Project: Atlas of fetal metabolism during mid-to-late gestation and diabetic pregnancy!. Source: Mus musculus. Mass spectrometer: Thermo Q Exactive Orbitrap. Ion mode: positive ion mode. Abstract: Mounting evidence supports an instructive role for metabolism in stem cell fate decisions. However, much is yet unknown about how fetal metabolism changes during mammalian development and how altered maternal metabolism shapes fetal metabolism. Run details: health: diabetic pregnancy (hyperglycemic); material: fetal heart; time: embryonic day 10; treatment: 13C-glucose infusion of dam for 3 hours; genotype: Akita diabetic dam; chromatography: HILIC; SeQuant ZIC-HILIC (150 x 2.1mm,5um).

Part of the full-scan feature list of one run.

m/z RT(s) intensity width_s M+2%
445.6350 87 1.6e6 16 -
70.9256 87 1.6e6 11 -
334.7287 87 1.5e6 17 -
483.6457 87 1.3e6 14 -
263.9345 87 1.3e6 11 -
554.1744 87 8.9e5 19 -
540.4254 87 7.2e5 22 70
776.2300 87 7.0e5 14 -
463.7817 87 6.5e5 17 -
576.3684 87 6.4e5 19 -
427.2637 87 6.4e5 14 -
405.2723 87 5.9e5 11 -
350.5704 87 5.9e5 16 -
604.4708 87 5.6e5 14 -
555.1747 87 5.5e5 11 -
324.4192 87 5.4e5 8 -
405.5233 87 5.1e5 14 -
71.0371 87 5.0e5 11 -
498.8027 87 5.0e5 16 -
434.0313 87 4.6e5 14 -
343.1978 87 4.0e5 22 -
502.3151 90 5.9e7 16 -
384.7710 90 9.2e6 19 -
485.2884 90 9.1e6 19 -
441.7867 90 3.9e6 25 -
300.1979 90 3.8e6 27 -
918.5738 90 3.7e6 16 16
768.5662 90 3.3e6 16 -
293.1899 90 2.8e6 30 -
526.3597 90 2.2e6 22 -
583.3753 90 2.0e6 19 -
527.3354 90 1.2e6 19 -
544.3619 90 9.4e5 19 -
391.2832 90 9.3e5 19 -
467.2782 90 9.0e5 19 -
419.3144 90 9.0e5 19 -
336.5669 90 8.6e5 22 -
322.1928 90 6.1e5 16 -
374.5773 90 5.9e5 11 -
600.4666 90 5.6e5 16 -
